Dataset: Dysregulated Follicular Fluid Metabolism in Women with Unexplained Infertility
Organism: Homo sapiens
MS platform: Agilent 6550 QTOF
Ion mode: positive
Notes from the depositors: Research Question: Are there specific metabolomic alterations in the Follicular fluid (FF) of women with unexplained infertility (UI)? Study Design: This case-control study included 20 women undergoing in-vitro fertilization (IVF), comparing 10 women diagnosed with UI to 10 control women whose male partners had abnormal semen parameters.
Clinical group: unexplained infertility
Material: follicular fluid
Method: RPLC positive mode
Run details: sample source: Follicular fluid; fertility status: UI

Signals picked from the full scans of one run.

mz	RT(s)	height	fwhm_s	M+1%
804.0513	668	9.7e2	24	-
796.0620	668	7.8e2	18	-
622.6039	672	4.3e3	18	41
647.4491	676	7.9e3	23	39
816.5786	676	5.1e3	19	55
805.0569	676	1.0e3	20	-
792.0491	676	9.9e2	21	-
424.7712	676	9.9e2	27	-
624.6197	680	5.4e3	23	44
856.5712	680	5.1e3	43	58
399.7625	680	1.5e3	37	-
607.5560	680	1.2e3	26	-
656.5740	680	6.4e2	20	-
720.5781	683	7.7e3	49	46
412.7717	683	1.7e3	29	-
523.5480	687	5.8e3	25	45
858.5867	687	5.0e3	40	52
522.5894	687	1.7e3	15	-
381.3089	687	1.4e3	18	-
824.5458	687	1.2e3	29	-
634.6401	687	8.8e2	23	-
425.7782	687	5.5e2	20	-
775.5954	691	7.4e3	36	46
860.6025	691	6.6e3	32	49
424.3397	691	1.2e3	11	-
540.4372	691	1.1e3	22	-
862.6193	694	8.4e3	28	55
846.6251	694	7.6e3	28	55
775.6323	694	5.3e3	19	-
819.1050	694	1.4e3	21	-
708.6184	698	8.8e3	16	56
831.6840	698	6.8e3	33	59
872.6407	698	6.3e3	30	63
710.6317	698	5.0e3	16	-
802.7479	698	4.2e3	16	-
887.5539	698	3.9e3	30	59
383.3243	698	3.0e3	19	25
740.6637	698	2.7e3	12	-
723.7234	698	2.5e3	10	-
712.6384	698	2.4e3	19	-
794.7107	701	8.9e3	12	51
841.7002	701	6.7e3	35	-
909.5341	701	5.5e3	52	54
868.6656	701	5.3e3	37	56
702.6079	701	4.5e3	12	-
792.6953	701	4.2e3	14	-
751.7539	701	4.2e3	14	-
932.6088	701	3.6e3	30	60
892.6662	701	3.6e3	22	-
780.6975	701	3.4e3	10	-
365.3145	701	3.2e3	14	-
766.6808	701	2.7e3	12	-
668.3379	701	2.0e3	12	-
714.6081	704	8.2e3	21	64
630.6088	704	7.6e3	18	40
688.5925	704	7.5e3	16	59
664.5909	704	6.7e3	15	54
796.7260	704	6.4e3	15	58
866.8169	704	6.0e3	14	59
868.8342	704	6.0e3	15	57
669.5484	704	5.7e3	18	-
832.7231	704	4.6e3	15	-
647.5660	704	4.5e3	15	-
955.9013	704	4.4e3	12	-
693.5482	704	4.2e3	15	-
884.8280	704	4.1e3	19	-
892.7230	704	4.0e3	15	-
843.7105	704	3.7e3	15	-
305.2426	704	3.5e3	12	-
778.7529	704	3.5e3	12	-
678.6085	704	3.4e3	61	-
957.9150	704	3.1e3	15	-
632.6235	704	2.7e3	25	-
285.2527	704	2.6e3	15	-
858.7454	707	9.7e3	21	52
161.1296	707	9.4e3	46	-
105.0680	707	7.9e3	61	-
147.1140	707	7.0e3	57	-
243.2066	707	6.8e3	40	-
257.2218	707	6.5e3	24	-
573.4790	707	6.1e3	18	-
175.1447	707	5.9e3	47	-
115.0520	707	5.1e3	72	-
135.1142	707	4.3e3	60	-
918.7410	707	4.2e3	15	63
649.5817	707	4.1e3	37	49
149.1297	707	4.1e3	53	-
215.1756	707	4.1e3	37	-
287.2683	707	3.8e3	40	-
203.1760	707	3.5e3	47	-
229.1912	707	3.4e3	27	-
944.7575	707	3.2e3	15	-
273.2531	707	2.8e3	25	-
233.2221	707	2.8e3	33	-
128.0595	707	2.7e3	61	-
133.0986	707	2.4e3	33	-
159.1135	707	2.2e3	12	-
109.0993	707	2.2e3	15	-
217.1911	707	2.1e3	18	-
863.6797	710	8.5e3	19	80
549.4791	710	8.0e3	18	41
972.7873	710	5.5e3	22	-
259.2377	710	4.2e3	27	-
189.1604	710	3.2e3	50	-
934.7754	710	3.0e3	19	-
313.2814	710	2.8e3	15	-
201.1597	710	2.7e3	22	-
885.6606	710	2.6e3	11	-
145.0985	710	2.3e3	19	-
974.8031	713	9.4e3	25	67
936.7886	713	6.7e3	25	57
940.8157	716	1.0e4	24	59
119.0836	716	9.8e3	99	-
938.8024	716	8.1e3	24	69
484.4648	716	5.1e3	89	-
964.8179	716	2.3e3	18	-
966.8326	719	2.9e3	21	-
935.7821	719	2.2e3	18	-
944.8485	723	9.6e3	22	60
968.8464	723	3.4e3	18	-
302.3001	723	3.0e3	208	-
462.2906	723	2.5e3	38	-
387.1756	723	2.4e3	77	-
275.2725	723	2.4e3	322	-
856.7052	726	6.5e3	73	-
946.8621	726	5.8e3	20	56
972.8766	726	3.1e3	15	-
400.3352	726	2.5e3	149	-
370.2905	726	2.1e3	29	-
622.6056	726	2.0e3	22	-
246.2384	726	1.9e3	28	-
426.3507	731	3.3e3	130	-
668.3379	731	2.8e3	102	-
383.3247	731	2.4e3	43	-
424.3393	731	2.0e3	37	-
432.2317	734	9.5e3	128	30
893.6118	734	8.1e3	60	59
530.3404	734	2.7e3	297	-
745.6544	734	2.6e3	68	-
951.5671	734	2.5e3	89	-
304.2949	738	4.4e3	286	-
429.3659	738	4.1e3	86	-
560.4627	738	3.2e3	70	-
360.3103	738	3.1e3	76	-
531.3990	738	3.0e3	109	-
238.0962	738	2.0e3	145	-
705.6269	741	8.1e3	60	49
668.6151	741	7.9e3	71	-
663.4443	741	6.8e3	311	-
431.3772	741	6.0e3	64	-
696.3690	741	5.1e3	112	-
317.2402	741	3.1e3	110	-
708.6221	741	3.1e3	67	53
642.5910	741	3.0e3	146	-
568.4474	741	3.0e3	33	-
368.4189	741	2.5e3	119	-
446.2474	741	2.5e3	193	-
953.5724	741	2.2e3	65	-
728.6203	741	2.0e3	33	-
430.3739	744	9.7e3	67	-
640.5764	744	5.2e3	102	44
486.2593	744	4.2e3	77	-
638.5616	744	3.8e3	116	-
516.4179	744	3.3e3	279	-
536.4286	744	2.2e3	27	-
397.3030	744	2.1e3	37	-
662.5613	744	1.9e3	45	-
282.2747	748	9.0e3	301	-
300.1374	748	7.7e3	266	32
312.1553	748	2.8e3	70	-
534.2819	748	1.8e3	41	-
321.3097	748	1.7e3	14	-
135.0448	751	6.0e3	41	-
710.6336	751	5.2e3	125	53
324.2111	751	3.7e3	297	-
576.3231	751	2.9e3	100	-
684.6052	751	2.7e3	264	-
194.1141	751	2.7e3	33	-
642.5557	751	2.4e3	225	-
165.1243	751	2.3e3	253	-
614.5617	751	1.9e3	73	-
340.3466	751	1.9e3	38	-
135.0778	751	1.7e3	31	-
664.4479	754	3.4e3	306	-
587.5392	754	3.1e3	178	-
712.6411	754	2.9e3	195	-
392.2813	754	2.8e3	273	-
545.4522	754	2.1e3	257	-
697.3730	754	2.1e3	98	-
413.2613	754	1.9e3	99	-
559.5087	759	4.3e3	152	-
462.2711	759	3.4e3	174	-
441.2908	759	1.9e3	99	-
496.4130	762	3.7e3	49	-
905.7072	762	2.2e3	159	-
151.1089	762	2.1e3	25	-
903.6914	762	2.0e3	185	-
584.4651	765	2.6e3	266	-
763.3882	765	2.4e3	109	-
640.5406	765	2.4e3	77	-
752.5482	765	1.6e3	46	-
540.4354	769	3.4e3	306	-
867.5318	769	2.1e3	232	-
123.0784	772	4.8e3	257	-
328.2260	772	3.4e3	14	-
560.5117	772	1.8e3	52	-
478.3820	775	1.7e3	248	-
286.2117	775	1.6e3	38	-
718.5640	786	2.0e3	18	-
554.5530	786	1.5e3	21	-
466.3738	786	1.4e3	35	-
672.5204	790	1.4e3	28	-
130.1565	793	7.1e3	280	-
607.2514	793	4.3e3	281	40
764.5705	793	1.7e3	28	-
159.1545	793	1.7e3	21	-
862.6182	796	1.7e3	21	-
112.0454	796	1.6e3	25	-
237.1075	796	1.4e3	28	-
340.2344	800	2.1e3	257	-
327.2012	807	6.3e3	269	-
437.3386	807	5.4e3	282	-
316.2067	807	1.9e3	219	-
370.2888	807	1.4e3	24	-
281.2904	811	5.0e3	298	-
570.4492	811	3.2e3	292	-
424.3365	811	1.7e3	21	-
372.2507	814	2.2e3	264	-
284.2896	814	1.8e3	60	-
836.7568	814	1.7e3	205	-
888.5110	814	1.5e3	35	-
710.5082	818	3.4e3	283	-
474.2789	818	2.8e3	254	-
421.2576	818	1.7e3	216	-
583.2466	821	7.9e3	276	-
510.4290	821	3.0e3	280	-
512.4086	821	2.7e3	273	-
898.4640	821	1.8e3	214	-
233.1115	821	1.4e3	29	-
466.4022	825	3.6e3	276	-
378.3516	828	2.6e3	253	-
385.3442	828	1.3e3	22	-
509.4961	832	3.3e3	285	-
734.4013	832	2.4e3	244	-
524.4435	832	2.2e3	111	-
886.5037	832	1.5e3	150	-
164.9270	836	9.6e3	226	-
297.1915	836	9.6e3	261	-
435.2716	836	3.6e3	276	-
493.3125	836	2.1e3	232	-
158.0936	836	1.6e3	84	-
612.6218	839	5.2e3	267	-
309.3211	839	2.5e3	244	-
297.2111	843	8.5e3	269	-
567.5648	843	6.6e3	289	-
862.5003	843	3.2e3	270	57
283.2777	843	2.1e3	261	-
239.1022	843	1.9e3	66	-
572.4797	847	3.3e3	270	-
466.3741	847	1.5e3	139	-
824.7570	847	1.4e3	79	-
922.4708	847	1.4e3	47	-
676.4474	847	1.4e3	25	-
436.3921	850	2.8e3	273	-
299.2040	850	2.6e3	257	-
430.3999	850	2.3e3	144	-
554.5524	850	1.5e3	43	-
692.4113	850	1.4e3	67	-
242.1249	858	3.7e3	253	-
559.2863	858	1.8e3	189	-
299.3010	858	1.7e3	189	-
179.1397	858	1.6e3	104	-
864.5105	861	3.5e3	251	-
448.2983	861	3.5e3	249	-
450.3512	861	2.1e3	241	-
864.7873	861	1.5e3	15	-
598.4810	861	1.3e3	51	-
890.5271	865	2.1e3	245	-
338.2196	865	1.9e3	218	-
851.7776	865	1.4e3	19	-
143.9953	865	1.3e3	62	-
644.4856	868	1.5e3	84	-
193.1194	868	1.5e3	64	-
838.4987	872	4.7e3	262	-
544.4490	872	4.7e3	281	-
392.3668	872	2.0e3	243	-
539.5336	876	8.1e3	291	-
800.6043	876	3.0e3	179	-
868.5339	876	2.3e3	254	-
888.5110	876	1.7e3	91	-
152.0542	876	1.6e3	47	-
622.6141	876	1.5e3	130	-
678.4678	876	1.3e3	30	-
506.3285	880	4.9e3	257	-
326.2176	880	2.1e3	217	-
308.2022	880	2.0e3	231	-
590.4195	880	1.8e3	220	-
554.5531	880	1.6e3	58	-
723.5248	883	1.9e3	246	-
860.6026	883	1.9e3	178	-
485.3533	883	1.5e3	34	-
392.2215	883	1.3e3	74	-
948.4884	883	1.3e3	36	-
792.5788	887	1.0e4	211	-
773.5802	887	4.7e3	128	-
208.1294	887	3.3e3	288	-
773.6129	887	2.8e3	27	-
839.5021	887	2.6e3	241	-
274.2121	887	2.1e3	233	-
910.5220	887	1.7e3	152	-
896.4595	887	1.7e3	193	-
672.5189	887	1.6e3	71	-
291.1612	887	1.6e3	26	-
627.5250	887	1.4e3	23	-
639.6498	891	4.8e3	264	-
352.2286	891	2.4e3	248	-
799.5927	891	2.1e3	35	-
174.1247	891	2.0e3	253	-
182.1868	891	1.9e3	187	-
137.0935	891	1.8e3	97	-
236.1414	891	1.7e3	72	-
865.5142	891	1.6e3	196	-
595.5951	891	1.4e3	113	-
235.1287	894	5.7e3	290	-
840.5080	894	3.7e3	262	52
718.5660	894	2.6e3	178	-
128.1043	894	2.4e3	254	-
332.2743	894	1.7e3	165	-
532.3787	894	1.6e3	116	-
332.3259	894	1.5e3	88	-
223.1373	894	1.2e3	31	-
584.5909	898	4.8e3	270	-
210.1312	898	2.6e3	225	-
865.6387	898	2.5e3	206	87
480.4184	898	2.3e3	253	-
862.6190	898	2.0e3	158	-
246.2385	898	2.0e3	269	-
329.1528	898	1.7e3	148	-
844.6619	898	1.6e3	92	-
846.6247	898	1.6e3	65	-
857.5736	898	1.5e3	116	-
815.6232	903	1.0e4	214	-
774.5906	903	5.7e3	196	-
726.5487	903	2.7e3	303	-
819.5969	903	2.3e3	206	-
764.5880	903	2.3e3	131	-
278.1922	903	1.7e3	207	-
429.3981	906	6.2e3	276	-
790.5641	906	3.4e3	203	59
634.3707	906	2.4e3	260	-
507.3308	906	1.6e3	142	-
309.2373	906	1.3e3	58	-
820.6063	910	6.4e3	211	48
924.4907	910	2.5e3	244	-
720.5774	910	2.4e3	204	-
816.5771	910	2.0e3	170	-
265.1856	910	2.0e3	196	-
899.4809	910	1.8e3	133	-
350.2480	910	1.4e3	100	-
486.3674	910	1.3e3	31	-
866.5271	915	3.8e3	257	-
775.5932	915	2.5e3	207	-
900.4914	915	2.4e3	240	-
290.2640	915	2.3e3	272	-
142.9453	915	2.2e3	209	-
292.2070	915	2.0e3	225	-
769.6543	915	2.0e3	163	-
900.6713	915	1.6e3	76	-
776.5774	915	1.4e3	143	-
124.0744	915	1.3e3	34	-
932.6085	915	1.3e3	68	-
568.4634	915	1.2e3	60	-
892.5356	918	1.9e3	225	-
484.3721	918	1.3e3	23	-
257.1855	918	1.3e3	35	-
139.9854	922	8.4e3	219	-
746.5920	922	8.1e3	203	45
298.1979	922	6.7e3	265	-
312.2308	922	3.4e3	277	-
829.5439	922	2.6e3	257	-
858.5855	922	2.0e3	208	-
926.5026	922	1.9e3	190	-
925.4997	922	1.8e3	204	-
223.1330	922	1.4e3	76	-
368.4190	922	1.4e3	50	-
634.4437	922	1.4e3	82	-
598.4807	922	1.3e3	82	-
736.5649	926	2.6e3	235	-
868.6661	926	1.6e3	58	-
830.6839	926	1.3e3	39	-
706.4271	929	2.0e3	231	-
843.6549	929	1.9e3	128	-
928.5229	929	1.8e3	148	-
116.1050	929	1.3e3	39	-
721.5810	929	1.2e3	31	-
772.5809	933	9.7e3	204	52
767.5674	933	7.8e3	203	-
648.3859	933	3.2e3	263	-
151.1091	933	2.0e3	206	-
927.5143	933	1.7e3	149	-
